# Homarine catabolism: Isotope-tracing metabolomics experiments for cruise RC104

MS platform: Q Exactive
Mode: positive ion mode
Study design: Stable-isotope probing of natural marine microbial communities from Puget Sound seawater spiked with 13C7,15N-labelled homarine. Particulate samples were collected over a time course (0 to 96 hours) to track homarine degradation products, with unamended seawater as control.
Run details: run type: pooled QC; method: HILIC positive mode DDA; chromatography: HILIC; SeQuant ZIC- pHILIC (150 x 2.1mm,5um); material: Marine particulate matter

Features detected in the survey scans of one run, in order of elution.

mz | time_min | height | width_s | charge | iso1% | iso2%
380.1916 | 2.14 | 1.1e4 | 13 | - | - | -
75.0560 | 2.14 | 1.0e4 | 22 | - | - | -
111.0395 | 2.14 | 9.7e3 | 15 | - | - | -
144.1383 | 2.14 | 9.3e3 | 11 | - | - | -
94.0530 | 2.14 | 8.5e3 | 13 | - | - | -
566.4279 | 2.16 | 6.6e4 | 26 | 1 | 31 | -
107.0707 | 2.16 | 3.2e4 | 22 | - | - | -
470.3704 | 2.16 | 3.1e4 | 16 | - | - | -
160.1333 | 2.16 | 2.8e4 | 16 | - | - | -
96.0813 | 2.16 | 2.3e4 | 49 | - | - | -
442.2283 | 2.16 | 1.8e4 | 26 | - | - | -
252.9906 | 2.16 | 1.6e4 | 17 | - | - | -
520.3553 | 2.16 | 1.6e4 | 30 | - | - | -
109.0764 | 2.16 | 1.6e4 | 33 | - | - | -
679.5118 | 2.16 | 1.5e4 | 26 | - | - | -
362.1808 | 2.16 | 1.4e4 | 20 | - | - | -
220.1544 | 2.16 | 1.3e4 | 22 | - | - | -
66.0346 | 2.16 | 1.3e4 | 20 | - | - | -
73.0767 | 2.16 | 1.1e4 | 14 | - | - | -
286.1649 | 2.16 | 1.1e4 | 20 | - | - | -
78.9563 | 2.16 | 1.0e4 | 31 | - | - | -
371.3268 | 2.16 | 9.6e3 | 17 | - | - | -
219.0570 | 2.19 | 4.1e4 | 13 | - | - | -
246.2064 | 2.19 | 3.3e4 | 20 | - | - | -
263.1424 | 2.19 | 3.1e4 | 16 | - | - | -
583.4544 | 2.19 | 1.9e4 | 19 | - | - | -
469.3386 | 2.19 | 1.8e4 | 31 | - | - | -
357.2859 | 2.19 | 1.7e4 | 16 | - | - | -
157.1336 | 2.19 | 1.5e4 | 16 | - | - | -
213.1465 | 2.19 | 1.5e4 | 16 | - | - | -
302.1598 | 2.19 | 1.5e4 | 30 | - | - | -
191.1391 | 2.19 | 1.4e4 | 14 | - | - | -
221.1173 | 2.19 | 1.3e4 | 25 | - | - | -
372.2017 | 2.19 | 1.3e4 | 28 | - | - | -
346.1859 | 2.19 | 1.3e4 | 18 | - | - | -
344.2068 | 2.19 | 1.1e4 | 19 | - | - | -
315.2278 | 2.19 | 1.1e4 | 7 | - | - | -
236.1129 | 2.19 | 1.1e4 | 23 | - | - | -
158.0813 | 2.19 | 1.0e4 | 9 | - | - | -
106.0655 | 2.19 | 9.1e3 | 7 | - | - | -
397.2778 | 2.19 | 7.7e3 | 7 | - | - | -
212.1644 | 2.21 | 7.2e4 | 12 | - | - | -
230.1751 | 2.21 | 6.3e4 | 12 | - | - | -
138.0914 | 2.21 | 5.6e4 | 25 | - | - | -
243.1704 | 2.21 | 4.8e4 | 30 | - | - | -
394.1708 | 2.21 | 4.0e4 | 16 | - | - | -
422.2021 | 2.21 | 3.9e4 | 14 | - | - | -
282.1546 | 2.21 | 3.2e4 | 17 | - | - | -
184.1697 | 2.21 | 2.5e4 | 49 | - | - | -
284.2066 | 2.21 | 1.9e4 | 20 | - | - | -
385.3171 | 2.21 | 1.5e4 | 14 | - | - | -
239.1278 | 2.21 | 1.4e4 | 16 | - | - | -
442.2587 | 2.21 | 1.4e4 | 16 | - | - | -
148.9934 | 2.21 | 1.2e4 | 16 | - | - | -
284.1855 | 2.21 | 1.2e4 | 12 | - | - | -
310.1859 | 2.21 | 1.1e4 | 16 | - | - | -
265.1546 | 2.23 | 3.8e4 | 16 | - | - | -
275.2329 | 2.23 | 3.5e4 | 12 | - | - | -
201.1598 | 2.23 | 1.0e4 | 17 | - | - | -
172.0968 | 2.26 | 1.9e4 | 50 | - | - | -
182.1177 | 2.26 | 1.3e4 | 63 | - | - | -
313.1754 | 2.26 | 1.1e4 | 9 | - | - | -
257.1495 | 2.26 | 8.7e3 | 9 | - | - | -
283.1387 | 2.28 | 3.2e4 | 13 | - | - | -
215.9785 | 2.28 | 1.8e4 | 22 | - | - | -
437.3122 | 2.28 | 1.6e4 | 13 | - | - | -
60.0452 | 2.28 | 1.3e4 | 46 | - | - | -
88.1126 | 2.28 | 1.1e4 | 13 | - | - | -
74.0607 | 2.28 | 1.1e4 | 17 | - | - | -
275.1753 | 2.28 | 8.1e3 | 13 | - | - | -
126.0552 | 2.31 | 2.9e4 | 21 | - | - | -
286.2125 | 2.31 | 2.3e4 | 21 | - | - | -
329.1205 | 2.31 | 2.0e4 | 9 | - | - | -
348.2744 | 2.31 | 2.0e4 | 12 | - | - | -
332.2178 | 2.31 | 1.9e4 | 14 | - | - | -
351.2165 | 2.31 | 1.5e4 | 17 | - | - | -
391.2090 | 2.31 | 1.2e4 | 14 | - | - | -
184.0969 | 2.31 | 1.1e4 | 33 | - | - | -
151.0867 | 2.33 | 7.1e4 | 25 | - | - | -
289.1281 | 2.33 | 6.4e4 | 9 | - | - | -
307.1176 | 2.33 | 5.4e4 | 9 | - | - | -
324.1653 | 2.33 | 4.8e4 | 12 | - | - | -
414.2849 | 2.33 | 3.9e4 | 12 | - | - | -
318.2275 | 2.33 | 2.7e4 | 10 | - | - | -
302.2072 | 2.33 | 2.5e4 | 17 | - | - | -
320.2431 | 2.33 | 2.3e4 | 11 | - | - | -
155.1179 | 2.33 | 1.4e4 | 30 | - | - | -
315.1662 | 2.33 | 1.3e4 | 7 | - | - | -
146.1176 | 2.33 | 9.2e3 | 6 | - | - | -
137.0710 | 2.35 | 6.5e4 | 18 | - | - | -
324.2282 | 2.35 | 4.8e4 | 14 | - | - | -
272.2332 | 2.35 | 3.0e4 | 12 | - | - | -
285.2285 | 2.35 | 2.8e4 | 14 | - | - | -
124.0759 | 2.35 | 2.7e4 | 27 | - | - | -
346.2587 | 2.35 | 2.6e4 | 10 | - | - | -
343.1976 | 2.35 | 1.9e4 | 11 | - | - | -
261.2173 | 2.38 | 5.0e4 | 6 | - | - | -
288.1441 | 2.38 | 3.8e4 | 9 | - | - | -
298.1397 | 2.38 | 3.6e4 | 14 | - | - | -
272.1968 | 2.38 | 2.9e4 | 8 | - | - | -
181.0260 | 2.38 | 2.5e4 | 20 | - | - | -
216.1231 | 2.38 | 2.3e4 | 8 | - | - | -
165.0911 | 2.38 | 2.2e4 | 56 | - | - | -
444.2592 | 2.38 | 2.0e4 | 15 | - | - | -
249.1268 | 2.38 | 1.8e4 | 9 | - | - | -
222.1336 | 2.38 | 1.8e4 | 14 | - | - | -
388.2691 | 2.38 | 1.4e4 | 9 | - | - | -
373.2446 | 2.38 | 1.2e4 | 9 | - | - | -
91.0548 | 2.40 | 7.0e4 | 11 | - | - | -
244.1544 | 2.40 | 6.9e4 | 7 | - | - | -
229.1548 | 2.40 | 6.6e4 | 7 | - | - | -
438.2335 | 2.40 | 6.5e4 | 6 | - | - | -
95.0860 | 2.40 | 6.4e4 | 8 | - | - | -
398.2021 | 2.40 | 5.8e4 | 7 | - | - | -
264.1442 | 2.40 | 5.6e4 | 5 | - | - | -
344.2542 | 2.40 | 5.4e4 | 6 | - | - | -
382.1708 | 2.40 | 5.2e4 | 5 | - | - | -
426.1971 | 2.40 | 5.2e4 | 5 | - | - | -
232.1544 | 2.40 | 5.0e4 | 7 | - | - | -
196.1544 | 2.40 | 4.9e4 | 7 | - | - | -
287.2329 | 2.40 | 4.9e4 | 8 | - | - | -
342.1758 | 2.40 | 4.6e4 | 8 | - | - | -
295.1652 | 2.40 | 4.4e4 | 5 | - | - | -
335.1336 | 2.40 | 4.1e4 | 5 | - | - | -
199.0402 | 2.40 | 3.8e4 | 7 | - | - | -
358.2224 | 2.40 | 3.7e4 | 11 | - | - | -
227.1279 | 2.40 | 3.7e4 | 7 | - | - | -
402.2335 | 2.40 | 3.7e4 | 5 | - | - | -
123.0807 | 2.40 | 3.7e4 | 7 | - | - | -
362.2536 | 2.40 | 3.7e4 | 9 | - | - | -
211.0966 | 2.40 | 3.7e4 | 8 | - | - | -
386.2537 | 2.40 | 3.6e4 | 18 | - | - | -
294.1547 | 2.40 | 3.6e4 | 7 | - | - | -
227.1390 | 2.40 | 3.6e4 | 8 | - | - | -
356.2544 | 2.40 | 3.6e4 | 8 | - | - | -
402.2486 | 2.40 | 3.5e4 | 8 | - | - | -
105.0703 | 2.40 | 3.5e4 | 9 | - | - | -
139.0754 | 2.40 | 3.2e4 | 7 | - | - | -
201.1123 | 2.40 | 3.1e4 | 6 | - | - | -
120.0810 | 2.40 | 3.1e4 | 7 | - | - | -
400.2331 | 2.40 | 3.0e4 | 8 | - | - | -
357.2383 | 2.40 | 3.0e4 | 11 | - | - | -
598.4174 | 2.40 | 3.0e4 | 5 | - | - | -
187.0966 | 2.40 | 3.0e4 | 8 | - | - | -
149.0962 | 2.40 | 2.9e4 | 5 | - | - | -
264.1805 | 2.40 | 2.8e4 | 5 | - | - | -
152.1071 | 2.40 | 2.8e4 | 8 | - | - | -
310.1497 | 2.40 | 2.8e4 | 6 | - | - | -
326.1809 | 2.40 | 2.8e4 | 6 | - | - | -
258.1700 | 2.40 | 2.7e4 | 9 | - | - | -
415.1575 | 2.40 | 2.7e4 | 7 | - | - | -
274.1649 | 2.40 | 2.7e4 | 9 | - | - | -
360.2379 | 2.40 | 2.7e4 | 5 | - | - | -
359.2290 | 2.40 | 2.6e4 | 5 | - | - | -
368.1915 | 2.40 | 2.6e4 | 9 | - | - | -
181.0860 | 2.40 | 2.6e4 | 6 | - | - | -
205.1225 | 2.40 | 2.6e4 | 8 | - | - | -
97.0653 | 2.40 | 2.6e4 | 55 | - | - | -
245.1536 | 2.40 | 2.6e4 | 6 | - | - | -
93.0704 | 2.40 | 2.6e4 | 7 | - | - | -
318.2024 | 2.40 | 2.5e4 | 3 | - | - | -
274.1285 | 2.40 | 2.5e4 | 6 | - | - | -
430.2800 | 2.40 | 2.5e4 | 6 | - | - | -
278.1599 | 2.40 | 2.5e4 | 8 | - | - | -
209.1649 | 2.40 | 2.5e4 | 14 | - | - | -
263.1642 | 2.40 | 2.4e4 | 8 | - | - | -
219.1227 | 2.40 | 2.4e4 | 8 | - | - | -
306.1546 | 2.40 | 2.4e4 | 7 | - | - | -
213.1122 | 2.40 | 2.3e4 | 11 | - | - | -
157.0860 | 2.40 | 2.3e4 | 5 | - | - | -
396.1868 | 2.40 | 2.3e4 | 5 | - | - | -
428.2127 | 2.40 | 2.3e4 | 6 | - | - | -
330.1910 | 2.40 | 2.2e4 | 14 | - | - | -
400.2443 | 2.40 | 2.2e4 | 8 | - | - | -
107.0859 | 2.40 | 2.2e4 | 59 | - | - | -
125.0599 | 2.40 | 2.2e4 | 11 | - | - | -
109.0652 | 2.40 | 2.2e4 | 12 | - | - | -
428.2643 | 2.40 | 2.1e4 | 49 | - | - | -
318.1911 | 2.40 | 2.0e4 | 8 | - | - | -
218.1387 | 2.40 | 2.0e4 | 17 | - | - | -
214.1439 | 2.40 | 2.0e4 | 8 | - | - | -
180.1020 | 2.40 | 2.0e4 | 8 | - | - | -
416.2278 | 2.40 | 2.0e4 | 11 | - | - | -
318.1547 | 2.40 | 1.9e4 | 17 | - | - | -
193.1337 | 2.40 | 1.8e4 | 37 | - | - | -
193.1224 | 2.40 | 1.7e4 | 5 | - | - | -
137.0962 | 2.40 | 1.7e4 | 59 | - | - | -
144.1020 | 2.40 | 1.6e4 | 66 | - | - | -
131.1180 | 2.40 | 1.5e4 | 55 | - | - | -
236.1493 | 2.40 | 1.4e4 | 18 | - | - | -
141.0910 | 2.40 | 1.4e4 | 8 | - | - | -
332.1703 | 2.40 | 1.4e4 | 17 | - | - | -
112.0760 | 2.40 | 1.4e4 | 30 | - | - | -
290.2074 | 2.40 | 1.4e4 | 8 | - | - | -
376.2329 | 2.40 | 1.3e4 | 5 | - | - | -
179.0815 | 2.40 | 1.3e4 | 9 | - | - | -
245.1496 | 2.40 | 1.3e4 | 15 | - | - | -
340.1601 | 2.40 | 1.3e4 | 6 | - | - | -
171.1017 | 2.40 | 1.3e4 | 34 | - | - | -
272.1492 | 2.40 | 1.2e4 | 14 | - | - | -
